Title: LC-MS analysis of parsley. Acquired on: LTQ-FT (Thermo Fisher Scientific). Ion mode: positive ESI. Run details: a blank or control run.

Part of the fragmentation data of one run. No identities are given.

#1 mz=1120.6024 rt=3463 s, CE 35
870.0750: 0.27
1050.9376: 1.00
1065.1193: 0.30
1101.7729: 0.37

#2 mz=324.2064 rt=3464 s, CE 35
268.1827: 1.00

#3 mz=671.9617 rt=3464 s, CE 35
340.1166: 0.26
369.2893: 0.19
390.8936: 0.08
400.3212: 0.14
416.5128: 0.09
437.1732: 0.09
449.0831: 0.13
477.4923: 0.13
512.3382: 0.16
523.0178: 0.11
530.5919: 0.15
564.0583: 0.08
567.5507: 0.10
596.8832: 0.08
605.9200: 0.08
621.0872: 0.14
625.3140: 0.15
633.6567: 0.16
652.1619: 0.08
653.2485: 1.00
654.0654: 0.50
662.8503: 0.26

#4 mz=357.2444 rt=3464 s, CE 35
315.8171: 0.08
321.3100: 0.12
339.1300: 1.00

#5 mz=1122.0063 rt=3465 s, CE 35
442.1360: 0.10
666.1070: 0.09
767.3151: 0.08
778.1854: 0.23
779.4152: 0.07
859.3604: 0.06
870.5487: 0.06
877.9965: 0.39
879.2294: 0.16
890.0707: 0.50
891.3572: 0.10
970.0662: 0.06
990.2170: 1.00

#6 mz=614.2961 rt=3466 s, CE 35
180.1357: 0.11
340.9496: 0.08
355.7200: 0.05
359.1722: 0.05
369.7635: 0.16
423.1979: 0.12
463.3070: 0.06
486.3510: 0.04
524.9027: 0.10
528.8688: 0.06
542.2466: 0.06
560.0733: 0.06
563.4400: 0.08
570.7620: 0.07
578.3559: 0.11
581.2344: 0.04
584.9678: 0.14
586.9072: 0.04
595.6619: 0.20
596.3270: 1.00

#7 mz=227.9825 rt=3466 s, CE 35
186.9592: 1.00
210.1566: 0.04

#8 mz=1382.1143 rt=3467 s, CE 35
1267.5358: 0.21
1280.4287: 0.39
1359.1764: 1.00

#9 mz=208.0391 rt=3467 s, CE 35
134.1704: 0.05
166.9877: 1.00
184.9043: 0.25
190.1024: 0.05

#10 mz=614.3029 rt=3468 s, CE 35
228.1588: 0.19
289.2335: 0.07
309.1341: 0.35
375.0831: 0.25
468.5188: 0.09
469.7255: 0.09
491.7234: 0.07
500.4135: 0.11
521.5400: 0.12
557.9778: 0.10
567.4016: 0.21
568.0590: 0.41
571.5659: 0.09
572.2745: 0.20
578.1746: 0.29
579.5118: 0.22
587.7354: 0.56
595.6589: 1.00
597.2838: 0.88
599.1912: 0.35
605.5209: 0.21
609.1057: 0.33

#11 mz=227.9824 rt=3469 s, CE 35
186.8634: 1.00
210.1642: 0.05

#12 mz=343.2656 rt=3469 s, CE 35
325.2099: 1.00

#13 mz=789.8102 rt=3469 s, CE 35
649.9210: 0.85
678.0590: 0.37
743.3283: 0.50
748.6942: 0.68
751.4951: 0.69
757.3663: 0.26
771.0839: 0.77
772.1567: 1.00

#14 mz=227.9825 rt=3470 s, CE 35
186.9762: 1.00
209.2106: 0.04
210.0968: 0.06

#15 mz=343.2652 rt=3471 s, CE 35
325.2682: 1.00

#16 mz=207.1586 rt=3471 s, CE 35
88.9767: 0.25
133.0702: 0.49
145.0032: 0.45
149.1877: 0.04
151.0806: 1.00
165.8877: 0.22
189.1268: 0.12

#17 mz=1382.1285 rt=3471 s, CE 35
939.2344: 1.00

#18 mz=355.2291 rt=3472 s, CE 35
261.3246: 0.11
296.1825: 0.04
313.7961: 0.53
319.1882: 0.05
327.3446: 0.11
331.6879: 0.08
336.3480: 0.53
337.3014: 1.00

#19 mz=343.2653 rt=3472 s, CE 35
325.2983: 1.00

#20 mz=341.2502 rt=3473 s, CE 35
135.0771: 0.07
247.2831: 0.05
305.3466: 0.05
323.2238: 1.00

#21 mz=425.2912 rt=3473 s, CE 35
137.0815: 0.07
199.0118: 0.05
218.9530: 0.05
251.0842: 0.06
283.0987: 0.09
284.7334: 0.09
308.9338: 0.04
317.2627: 0.06
365.3735: 0.11
366.0883: 0.16
379.3049: 0.20
381.0279: 0.15
381.7425: 0.07
383.3253: 0.21
384.0309: 0.25
389.2539: 0.09
393.3238: 0.09
396.4723: 0.05
407.3358: 1.00
408.2402: 0.18
415.9844: 0.04

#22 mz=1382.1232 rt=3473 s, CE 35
1306.4263: 0.57
1311.4016: 0.06
1343.6702: 0.17
1353.2870: 0.23
1363.4686: 0.06
1366.4008: 0.11
1370.7090: 1.00

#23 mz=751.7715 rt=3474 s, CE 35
402.9995: 0.17
433.0433: 0.05
609.0466: 0.07
638.1063: 0.18
654.7953: 0.18
679.3364: 0.09
704.9259: 0.15
707.4908: 0.44
730.3412: 0.57
733.1811: 1.00
734.1479: 0.26
738.7692: 0.22

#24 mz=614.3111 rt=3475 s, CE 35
245.3003: 0.10
324.9565: 0.09
336.2165: 0.10
360.1594: 0.22
419.5051: 0.17
463.3402: 0.15
472.7955: 0.10
483.4864: 0.26
535.3929: 0.29
539.3776: 0.09
541.8734: 0.12
567.9208: 0.47
572.5905: 0.32
578.4536: 0.14
583.7104: 0.24
586.0399: 0.48
589.8308: 0.15
590.6640: 0.27
594.3112: 0.12
595.9921: 1.00
596.8819: 0.36
599.2114: 0.26

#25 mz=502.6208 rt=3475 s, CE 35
304.8143: 0.11
342.6599: 0.14
372.2036: 0.20
377.0681: 0.12
386.1436: 0.17
412.7021: 0.15
435.1332: 0.14
442.2381: 0.17
449.3756: 0.20
456.4967: 0.53
458.3421: 0.11
461.4967: 0.28
465.8932: 0.28
475.3686: 0.38
476.9632: 0.19
478.8830: 0.33
482.1647: 0.45
482.7655: 0.11
484.0443: 1.00
485.0735: 0.14
485.7966: 0.30
494.1043: 0.24

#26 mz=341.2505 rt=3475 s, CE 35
121.0562: 0.05
175.0415: 0.05
247.1978: 0.07
323.2807: 1.00

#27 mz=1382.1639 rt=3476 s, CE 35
1185.4272: 0.18
1310.2673: 0.62
1364.0181: 1.00
1365.8333: 0.37

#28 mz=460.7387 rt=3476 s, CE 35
237.1939: 0.25
258.2499: 0.16
317.0382: 0.21
327.3465: 0.09
357.3470: 0.09
369.0531: 0.09
374.8730: 0.12
376.1902: 0.11
377.2212: 0.20
394.8799: 0.19
405.6624: 0.10
406.8424: 0.15
410.7570: 0.09
414.1408: 0.54
415.3653: 0.21
419.2072: 1.00
421.7526: 0.15
425.1190: 0.33
426.2384: 0.24
441.9042: 0.72
442.6633: 0.86
443.3608: 0.73

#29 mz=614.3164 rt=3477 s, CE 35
202.8483: 0.13
224.9077: 0.21
301.9117: 0.09
361.2065: 0.06
369.0103: 0.14
410.2206: 0.12
461.2342: 0.15
468.9928: 0.11
523.4887: 0.05
539.0618: 0.09
543.1823: 0.04
568.0909: 0.10
568.7426: 0.05
569.9540: 0.16
572.8503: 0.24
577.8307: 0.23
593.7558: 0.18
596.0925: 1.00
597.1791: 0.25
599.6058: 0.08
604.6559: 0.25

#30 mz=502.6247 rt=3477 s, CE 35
200.9884: 0.09
248.2615: 0.07
250.9281: 0.07
287.1650: 0.05
321.3184: 0.18
330.2245: 0.05
375.8603: 0.08
395.0368: 0.15
409.3393: 0.28
441.1093: 0.09
455.8539: 0.17
459.8482: 0.09
460.8608: 0.09
463.8836: 0.04
466.3958: 0.05
471.4694: 0.22
482.5878: 0.11
484.1381: 1.00
484.9488: 0.07
488.3091: 0.19
492.7889: 0.09
493.7369: 0.39

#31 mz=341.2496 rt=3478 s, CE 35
135.0970: 0.04
299.8940: 0.04
323.2820: 1.00

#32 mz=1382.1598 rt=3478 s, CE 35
1320.1263: 1.00

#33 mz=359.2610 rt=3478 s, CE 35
313.3297: 0.08
318.0165: 0.08
340.2796: 0.23
341.2235: 1.00

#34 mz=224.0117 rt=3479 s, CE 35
152.1880: 0.04
153.0978: 0.06
182.9645: 1.00
200.9476: 0.09
205.1643: 0.08
206.1420: 0.06
207.0944: 0.39
208.1198: 0.21

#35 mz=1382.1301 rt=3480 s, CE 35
1191.8337: 0.65
1320.1724: 0.93
1364.0621: 1.00

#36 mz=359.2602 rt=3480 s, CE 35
246.2354: 0.05
251.2870: 0.08
265.2942: 0.05
313.3045: 0.05
317.2820: 0.06
318.0882: 0.09
323.2277: 0.18
339.6557: 0.06
341.4085: 1.00
342.3424: 0.08

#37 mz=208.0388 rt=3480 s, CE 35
133.0395: 0.06
134.0120: 0.06
138.0056: 0.07
152.0100: 0.05
164.1302: 0.05
166.9823: 1.00
184.9402: 0.33
190.0786: 0.05

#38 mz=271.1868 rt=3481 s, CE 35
93.1310: 0.04
121.0937: 0.04
147.1334: 0.09
161.0972: 0.07
170.9251: 0.04
193.0916: 0.06
211.1165: 0.05
225.2124: 0.07
229.0584: 0.08
229.9626: 0.14
235.2583: 0.06
239.1608: 0.07
253.2157: 1.00

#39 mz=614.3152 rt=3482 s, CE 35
332.0453: 0.10
349.2112: 0.09
487.8710: 0.17
518.4986: 0.16
526.2310: 0.19
534.5077: 0.14
539.1412: 0.20
552.6983: 0.13
555.6022: 0.34
565.6274: 0.20
567.7280: 0.42
568.3763: 0.33
572.8055: 0.27
577.4250: 0.13
578.7722: 0.17
585.4648: 0.28
586.1378: 0.24
587.4302: 1.00
588.8079: 0.16
595.2755: 0.30
596.1343: 0.77
596.7642: 0.07

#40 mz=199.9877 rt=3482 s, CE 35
158.9114: 1.00

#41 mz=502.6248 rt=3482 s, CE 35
349.4336: 0.18
370.8560: 0.20
386.1896: 0.13
405.3766: 0.45
409.2909: 0.16
411.9965: 0.11
436.0058: 0.19
441.1186: 0.24
444.3701: 0.15
447.5229: 0.11
449.3925: 0.16
456.0894: 0.26
456.9117: 0.15
460.9797: 0.16
464.3767: 0.19
465.5412: 0.30
466.4994: 0.15
467.3887: 0.31
475.6651: 0.19
483.2188: 0.12
484.2926: 1.00
485.1154: 0.67

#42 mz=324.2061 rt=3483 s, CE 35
213.0829: 0.04
268.1585: 0.79
269.1481: 1.00
307.2889: 0.09

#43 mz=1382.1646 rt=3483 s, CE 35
1317.1045: 0.56
1328.2317: 1.00
1363.9324: 0.33

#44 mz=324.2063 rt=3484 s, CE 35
268.1615: 1.00

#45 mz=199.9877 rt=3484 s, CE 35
158.8842: 1.00

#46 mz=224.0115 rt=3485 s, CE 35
152.0293: 0.04
153.1574: 0.06
182.9882: 1.00
200.9058: 0.07
205.1304: 0.04
206.1375: 0.05
207.0691: 0.25
208.0142: 0.14
210.0809: 0.04

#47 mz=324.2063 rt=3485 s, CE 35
268.1263: 0.80
269.1901: 1.00
307.2615: 0.13

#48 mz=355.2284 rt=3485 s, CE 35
266.9834: 0.07
311.9245: 0.04
313.2384: 0.07
313.9618: 0.28
319.1962: 0.05
327.3607: 0.05
336.2409: 0.26
337.1985: 1.00

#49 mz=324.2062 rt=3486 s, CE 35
268.1786: 1.00

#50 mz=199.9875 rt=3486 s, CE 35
158.8827: 1.00

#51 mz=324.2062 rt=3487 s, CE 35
268.1621: 0.59
269.2462: 1.00
307.2989: 0.09

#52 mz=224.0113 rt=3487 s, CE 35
152.0767: 0.05
153.0533: 0.09
182.8774: 1.00
200.8763: 0.05
207.2212: 0.18
208.1804: 0.15

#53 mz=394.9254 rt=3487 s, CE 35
150.8332: 0.06
189.0839: 0.04
193.0397: 0.08
198.0250: 0.09
204.7644: 0.06
209.1890: 0.10
261.2195: 0.05
289.2458: 0.06
316.3758: 0.19
323.0948: 0.10
336.9395: 0.17
338.1498: 0.06
339.2025: 0.15
342.0607: 0.04
348.3056: 0.18
351.2138: 0.14
358.7915: 0.04
368.0876: 0.08
374.4037: 0.07
377.3427: 1.00
379.4531: 0.10
385.4479: 0.10

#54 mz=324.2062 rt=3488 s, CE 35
268.1245: 1.00

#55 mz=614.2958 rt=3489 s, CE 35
192.8633: 0.11
288.2469: 0.13
296.0237: 0.27
302.1622: 0.10
414.3771: 0.10
417.1373: 0.09
425.3100: 0.17
471.3930: 0.22
505.0525: 0.14
549.9036: 0.07
568.0270: 0.29
571.5681: 0.12
572.8389: 0.29
573.7574: 0.55
578.0638: 0.14
584.8395: 0.50
592.9877: 0.32
596.2458: 1.00
597.1149: 0.14
598.9697: 0.12
604.2914: 0.25
605.5098: 0.36

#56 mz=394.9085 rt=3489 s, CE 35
203.1153: 0.05
283.2896: 0.06
295.1550: 0.04
317.1060: 0.05
334.3453: 0.07
349.2180: 0.11
350.9493: 0.05
353.7880: 0.04
368.8480: 0.08
377.4265: 1.00
382.8778: 0.04

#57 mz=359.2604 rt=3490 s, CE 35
315.1423: 0.10
317.9714: 0.07
323.3688: 0.23
330.9736: 0.06
335.8774: 0.04
341.3970: 1.00
342.2242: 0.04
347.9668: 0.05

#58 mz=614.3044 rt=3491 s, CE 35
195.0957: 0.09
281.2404: 0.25
288.0886: 0.08
296.2731: 0.13
376.2250: 0.11
438.5341: 0.14
455.0365: 0.17
470.2188: 0.07
486.2976: 0.14
509.4852: 0.13
546.9874: 0.15
555.8060: 0.08
558.9276: 0.12
562.1243: 0.11
568.2565: 0.20
572.8229: 0.15
577.7809: 0.28
592.1664: 0.14
595.5752: 1.00
596.2851: 0.83
597.2991: 0.07
605.3477: 0.21

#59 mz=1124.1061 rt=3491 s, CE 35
878.9694: 0.77
880.2976: 0.45
992.1149: 0.82
1108.8873: 1.00
1114.6233: 0.42

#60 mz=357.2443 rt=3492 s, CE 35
245.2546: 0.05
316.0818: 0.13
339.2767: 1.00

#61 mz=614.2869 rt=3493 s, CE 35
184.2011: 0.19
232.0245: 0.23
263.1272: 0.17
363.2321: 0.21
439.0854: 0.18
441.4748: 0.36
486.0624: 0.18
526.4113: 0.62
560.6319: 0.29
567.4995: 0.22
570.9260: 0.29
572.7968: 0.47
575.4815: 0.23
577.7386: 1.00
579.1981: 0.29
583.4128: 0.32
586.3248: 0.23
594.8668: 0.23
595.6448: 0.79
596.5400: 0.91
597.3010: 0.25
605.3448: 0.17

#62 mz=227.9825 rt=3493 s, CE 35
186.8721: 1.00
210.0583: 0.08

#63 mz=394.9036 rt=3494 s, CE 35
188.9347: 0.10
241.1118: 0.04
300.3170: 0.06
307.2223: 0.06
323.3771: 0.05
336.2344: 0.09
341.4151: 0.04
349.1848: 0.06
376.4049: 0.37
377.3387: 1.00
